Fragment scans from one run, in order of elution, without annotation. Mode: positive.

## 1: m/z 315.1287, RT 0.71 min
83.051:4 105.034:14 149.005:4 149.061:100 150.063:18 151.066:4 159.120:3 273.706:3 291.163:3

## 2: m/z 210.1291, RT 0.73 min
84.960:25 97.993:36 109.032:25 149.063:100 149.099:62 150.074:52 178.052:50 186.090:52 186.966:53 187.963:30 196.116:45 210.131:55

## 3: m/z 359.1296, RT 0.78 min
83.085:100 84.090:5 111.115:7 149.057:12 163.078:19 168.994:5 171.032:4 180.068:15 185.166:5 195.096:4 196.098:9 198.061:5 198.080:7 210.046:4 213.040:5 215.138:12 236.027:7 241.005:5 244.145:7 246.930:6 258.137:5 272.046:5 273.048:5 286.868:6 290.021:9 296.100:4 308.056:5 310.178:9 311.005:5 313.071:8 319.978:5 321.023:4 334.993:5 338.063:4 342.819:9 357.174:4

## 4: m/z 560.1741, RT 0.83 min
100.094:5 105.928:4 122.094:25 123.099:4 138.841:5 197.096:8 199.090:4 202.051:100 204.053:16 204.084:4 210.068:6 215.021:5 220.058:18 221.067:5 231.078:4 241.056:4 272.017:9 301.150:4 301.961:4 314.064:4 328.070:5 348.999:5 351.014:6 356.066:5 361.095:5 381.118:15 382.107:15 384.102:5 398.077:4 398.120:8 415.113:5 416.087:4 429.009:4 432.115:4 535.965:4 545.927:6

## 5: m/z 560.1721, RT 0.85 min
84.087:5 103.097:7 119.974:15 122.093:16 174.060:5 189.970:5 198.048:6 202.051:100 203.054:11 205.958:6 210.900:6 219.023:5 220.063:43 221.058:9 268.946:5 272.006:8 286.101:5 290.023:7 301.015:6 301.153:9 305.026:7 319.957:5 380.098:5 381.113:24 382.121:5 398.100:11 400.024:5 411.094:5 415.070:6 416.075:6 422.122:6 456.140:5 515.503:7 527.536:6 539.116:7 560.178:6

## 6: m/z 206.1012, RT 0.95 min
132.078:5 144.079:11 146.061:25 159.091:8 170.062:4 188.070:100 189.072:14 197.019:3

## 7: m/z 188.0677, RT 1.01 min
84.960:13 97.992:12 108.959:18 114.974:13 119.071:22 125.960:13 135.948:20 136.945:14 141.961:10 142.030:14 143.995:18 144.080:38 146.061:100 146.960:14 163.937:10 165.985:17 168.980:18 170.061:17 181.948:11

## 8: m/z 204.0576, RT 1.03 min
97.990:4 115.056:6 118.067:15 118.942:4 128.052:4 128.944:5 131.007:3 133.973:6 134.061:5 142.064:13 143.074:8 144.081:14 146.061:24 147.113:5 151.980:6 159.077:3 160.073:4 162.007:4 167.017:5 174.006:4 181.039:3 188.070:100 189.072:4 194.055:5

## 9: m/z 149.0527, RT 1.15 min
84.046:18 105.034:100 122.023:32 123.966:37 124.059:17 129.017:17 130.033:15 130.083:20 132.008:20 142.970:18

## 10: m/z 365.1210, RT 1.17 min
85.101:73 131.047:52 152.026:66 169.934:52 191.989:45 192.236:75 198.092:73 202.066:43 204.087:48 205.096:57 219.095:82 221.017:45 222.074:61 228.984:52 229.885:52 233.011:75 243.039:57 243.097:100 254.993:68 264.113:64 275.063:41 275.158:52 276.962:48 277.072:55 291.067:64 294.176:39 309.176:91 310.168:73 324.037:59 327.141:57 332.033:82 337.199:95 345.110:43 348.899:48 355.203:45 363.125:68

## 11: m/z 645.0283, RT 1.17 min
165.984:20 167.032:17 203.046:20 222.007:25 250.951:16 254.032:16 257.038:14 293.883:24 315.122:18 321.815:28 326.981:16 332.169:21 337.117:39 349.901:22 358.970:15 391.000:12 409.348:29 418.056:13 422.881:16 444.748:20 452.020:30 461.971:18 475.886:18 491.989:20 497.409:19 506.884:21 507.381:14 511.942:14 512.870:16 541.086:13 564.567:13 575.880:13 580.983:15 592.016:19 645.021:100

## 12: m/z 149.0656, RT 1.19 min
88.953:17 89.023:18 95.048:22 97.989:13 105.033:100 122.021:17 125.017:27 126.032:31 130.044:28 135.049:30

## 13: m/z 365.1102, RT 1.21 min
130.998:58 137.054:91 149.022:91 170.992:85 177.092:64 190.970:73 197.015:82 200.111:55 211.947:85 215.018:55 229.039:82 232.960:94 236.075:79 240.106:61 243.095:100 245.133:61 256.002:100 259.030:76 275.153:70 275.189:58 282.959:70 290.091:52 290.141:82 298.981:70 304.235:82 304.937:55 313.975:52 321.968:64 328.201:91 330.962:48 343.874:61 357.854:70 361.082:88

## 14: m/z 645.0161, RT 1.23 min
149.016:42 196.997:62 199.106:44 215.021:36 251.012:60 301.679:84 307.998:100 308.786:47 308.952:80 323.088:53 328.942:71 337.112:42 338.112:44 342.236:42 363.351:73 372.949:36 373.228:38 374.358:62 383.156:47 386.302:67 390.051:40 401.409:58 426.970:67 466.939:58 481.371:62 489.887:40 494.572:56 517.519:58 521.748:53 523.482:73 552.159:51 555.852:36 561.971:42 570.806:40 591.038:38 622.026:36

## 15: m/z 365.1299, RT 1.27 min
131.057:83 140.069:62 149.061:69 182.120:100 186.075:90 187.104:76 195.074:100 206.114:72 234.066:72 238.175:79 243.091:59 244.977:93 278.969:55 299.052:72 330.072:93 337.208:55 339.224:59 342.174:55 344.927:86 345.271:86 346.774:55 349.230:93 357.231:100 359.249:59 363.213:72

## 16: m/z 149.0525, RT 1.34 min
104.045:17 105.036:100 120.079:22 132.009:22

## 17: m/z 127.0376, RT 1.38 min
84.960:29 85.963:4 102.948:6 102.965:6 110.061:5 113.018:6 114.029:9 114.973:4 121.963:3 127.039:100

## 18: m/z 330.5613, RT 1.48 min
86.104:4 105.036:11 116.050:9 117.055:4 130.063:5 145.107:4 149.060:68 153.014:5 162.057:77 163.058:13 184.001:5 190.012:3 190.051:23 192.040:6 201.008:4 202.012:9 208.032:5 208.059:17 209.030:4 209.063:4 210.023:4 210.047:12 218.014:6 220.028:12 228.057:4 236.031:18 237.027:5 238.037:23 246.005:10 256.048:23 260.294:5 264.021:22 282.029:100 300.028:12 301.044:5 314.134:6

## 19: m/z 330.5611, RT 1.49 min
105.036:11 148.047:8 149.024:5 149.060:100 150.061:4 155.064:5 162.054:74 163.057:20 163.117:4 170.994:4 172.052:5 190.050:20 191.056:8 199.998:7 200.032:6 202.019:6 208.058:38 210.045:13 214.047:6 228.058:4 236.028:8 238.037:25 241.940:4 243.045:5 254.035:12 256.048:6 257.053:4 263.986:5 272.044:4 281.974:7 282.028:87 283.034:14 286.023:7 300.041:18 305.033:6 328.037:4

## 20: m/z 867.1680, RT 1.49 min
162.057:7 195.174:3 210.049:8 218.012:4 220.029:4 221.040:5 228.056:6 236.019:5 238.041:8 256.046:4 264.018:37 265.022:8 268.017:3 273.025:6 282.031:57 282.081:3 283.033:11 284.033:5 285.741:3 300.046:4 359.041:5 406.491:4 452.960:4 453.057:100 454.066:28 455.069:9 456.072:4 470.961:4 471.070:46 472.079:9 473.075:5 475.025:4 494.088:7 660.114:37 661.112:11 723.877:4

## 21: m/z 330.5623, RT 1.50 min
86.096:4 105.036:8 135.066:5 144.048:4 148.034:5 149.060:88 150.067:8 162.055:100 163.059:15 170.882:4 172.009:4 177.094:3 190.051:20 192.035:10 202.027:7 208.062:25 209.045:6 209.071:5 210.047:5 218.008:4 219.962:4 230.041:8 236.028:17 238.036:17 246.007:4 254.040:10 256.048:17 264.018:15 265.024:6 266.027:5 282.029:81 283.026:8 284.035:6 300.042:23 301.056:5 320.145:4

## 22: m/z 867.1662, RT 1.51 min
174.022:3 208.058:4 210.051:3 221.032:3 246.009:4 264.018:29 282.029:44 283.033:5 300.043:19 383.920:3 453.014:4 453.060:100 454.066:16 455.065:6 457.058:6 471.068:48 472.075:12 660.119:25 661.121:12 662.123:5 665.031:3 698.052:4

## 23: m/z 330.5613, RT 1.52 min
107.114:4 110.074:4 144.045:6 148.038:4 149.060:64 150.064:13 162.056:100 163.057:10 168.052:4 190.048:33 191.053:10 192.035:7 192.056:3 208.062:51 209.036:4 209.063:5 210.044:14 220.029:13 221.033:5 229.896:4 230.033:3 236.044:6 238.036:16 240.017:3 246.009:4 254.036:14 255.027:4 256.049:23 257.054:4 264.020:13 281.982:5 282.030:65 283.031:10 300.012:4 300.041:21 301.042:5

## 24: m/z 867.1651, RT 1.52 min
162.057:3 174.023:4 202.017:3 238.041:8 246.009:9 264.020:18 265.024:3 282.030:49 283.034:6 300.037:3 441.872:3 453.062:100 454.066:19 455.066:4 471.068:42 472.074:4 494.082:4 559.575:4 660.112:31 661.114:14 662.126:10 698.061:4

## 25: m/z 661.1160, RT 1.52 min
162.056:23 174.016:3 200.006:4 202.018:4 208.062:17 209.065:5 220.028:6 228.060:4 232.036:3 246.012:7 254.031:5 256.048:14 264.018:21 273.023:10 275.012:3 275.035:3 282.028:56 283.033:6 300.037:10 319.159:4 359.041:8 368.044:5 439.072:5 448.987:4 452.987:3 453.062:100 453.393:3 454.063:21 456.099:4 471.068:33 472.073:10 509.025:3 509.157:3 524.118:3

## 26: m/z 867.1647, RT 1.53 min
238.042:4 246.010:5 257.045:3 264.016:21 282.031:43 283.032:5 286.023:4 300.040:7 452.995:6 453.061:100 454.064:29 471.073:42 472.075:13 494.086:4 659.809:3 660.114:49 661.122:26 662.125:5 698.071:4

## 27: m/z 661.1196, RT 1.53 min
158.049:4 162.052:9 190.050:7 202.020:9 203.016:4 208.059:14 210.043:7 220.030:12 236.022:4 238.039:12 238.232:5 239.045:4 246.009:11 252.027:4 256.047:16 256.255:5 264.016:11 273.019:14 275.009:3 278.703:3 282.028:66 283.033:3 284.035:5 300.044:18 320.112:3 361.027:3 368.042:5 381.831:3 422.231:3 453.062:100 454.061:26 455.063:10 471.071:54 472.086:13 473.078:4 475.076:4

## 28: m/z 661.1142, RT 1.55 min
162.056:12 208.059:18 210.045:4 220.028:3 236.024:4 246.010:7 252.023:5 256.049:4 264.020:19 265.026:5 281.973:4 282.030:48 283.029:11 300.040:16 316.040:3 359.042:4 422.693:4 446.073:7 453.061:100 454.064:24 455.070:6 459.074:3 471.074:31 472.079:16 473.080:9

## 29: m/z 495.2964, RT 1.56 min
112.112:5 129.141:11 134.003:5 155.117:10 190.046:5 208.057:6 237.087:5 239.115:7 245.989:5 253.076:5 254.028:5 263.079:5 264.015:6 282.026:9 284.039:6 289.029:5 289.076:6 291.101:4 299.090:5 347.923:4 350.043:7 350.141:5 352.194:5 394.053:4 421.197:4 421.222:5 439.055:5 453.052:7 453.080:9 454.264:5 464.281:6 471.081:7 482.390:5 493.215:5 493.292:22 495.300:100

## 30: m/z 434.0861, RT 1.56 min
162.057:19 190.047:7 202.015:4 208.062:19 230.043:100 231.052:4 248.060:4 256.048:4 264.018:5 282.029:8 331.067:3

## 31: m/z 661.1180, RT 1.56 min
162.054:9 174.022:9 190.053:10 202.017:6 208.065:22 209.068:6 210.046:7 220.032:7 236.024:7 238.034:11 239.042:7 246.008:6 252.028:17 254.032:9 256.049:17 258.010:6 264.018:62 265.021:7 273.028:7 282.029:98 283.032:6 300.042:21 352.047:6 359.039:15 446.075:10 452.092:7 452.938:6 453.064:100 454.065:41 457.056:7 471.071:17 472.068:11 473.072:7 494.084:6 560.128:5 605.518:5

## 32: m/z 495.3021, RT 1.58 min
86.097:8 98.093:13 113.073:10 129.141:23 145.067:18 155.120:12 162.056:12 192.032:9 209.067:9 220.031:8 225.089:8 229.200:23 238.152:8 246.006:9 247.083:13 253.072:11 261.081:8 264.019:15 264.045:8 282.035:23 286.119:8 286.151:10 290.110:8 306.026:12 315.161:10 349.067:9 378.842:10 421.228:16 435.184:9 453.073:19 458.055:9 465.088:10 471.079:12 472.010:8 493.275:20 495.297:100

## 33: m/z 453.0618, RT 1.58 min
129.056:7 136.071:7 140.066:35 141.070:8 162.057:14 174.024:8 190.048:14 201.986:7 202.018:9 208.062:21 208.972:6 209.128:8 226.036:8 227.985:8 228.028:5 230.043:7 238.042:22 238.124:10 246.007:19 254.035:18 256.044:11 264.019:7 264.186:6 272.044:6 282.029:100 282.121:12 337.102:8 338.043:9 349.739:7 359.259:8 366.050:7 389.092:7 395.011:6 453.057:36

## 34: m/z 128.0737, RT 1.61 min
109.027:78 110.058:66 111.045:53 128.071:100

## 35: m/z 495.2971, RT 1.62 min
129.134:4 145.066:5 153.062:3 155.119:8 171.150:5 182.077:3 187.040:3 192.156:3 202.019:3 212.192:3 229.203:10 238.151:3 239.115:5 251.080:3 254.094:5 274.296:4 282.033:6 313.211:3 322.144:4 323.063:4 335.869:3 349.987:3 363.973:3 366.166:3 389.114:3 390.833:4 392.159:3 406.690:3 411.005:3 415.232:3 452.136:3 459.056:3 459.283:3 467.286:6 493.281:13 495.298:100

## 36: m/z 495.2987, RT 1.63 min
119.049:3 129.139:5 145.064:3 155.120:20 171.152:5 184.142:3 191.086:3 198.165:3 213.175:3 217.036:3 222.068:3 226.095:3 229.197:6 235.067:2 239.106:5 253.067:3 253.094:5 254.075:3 265.097:4 267.097:4 276.021:3 308.132:2 338.107:3 338.926:2 365.986:4 395.970:3 407.172:3 440.038:4 453.152:3 453.215:3 466.264:6 467.273:5 470.029:2 492.189:3 493.282:17 495.297:100

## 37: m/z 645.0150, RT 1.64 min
82.027:37 149.060:74 184.953:45 245.121:34 282.175:40 307.954:25 322.013:29 337.091:25 347.153:25 347.932:25 351.160:26 373.984:32 391.894:26 397.968:35 410.928:31 422.031:37 441.007:28 442.944:32 461.910:35 464.161:48 468.839:32 479.583:34 491.671:32 499.034:31 513.903:35 524.211:34 541.929:46 543.024:37 545.900:31 561.965:26 569.482:35 575.382:37 595.021:48 605.136:29 606.081:26 645.010:100

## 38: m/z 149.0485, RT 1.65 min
84.960:68 88.015:35 105.036:100 124.022:42 127.035:43 132.001:29 132.098:39

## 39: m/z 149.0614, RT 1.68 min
77.035:5 84.043:8 105.034:44 126.985:6 131.948:4 131.983:4 132.004:4 149.060:100

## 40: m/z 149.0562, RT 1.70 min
105.034:31 119.013:5 122.019:4 128.019:4 133.006:5 149.060:100

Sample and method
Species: Homo sapiens
MS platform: impact
This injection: extract: ethanol-water (9:1); material: feces; clinical group: healthy; method: C18 reverse phase, ESI positive, Maxis Impact HD; time: day 12
Data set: Malawi Legume Study
Tags: Stool, metabolomics
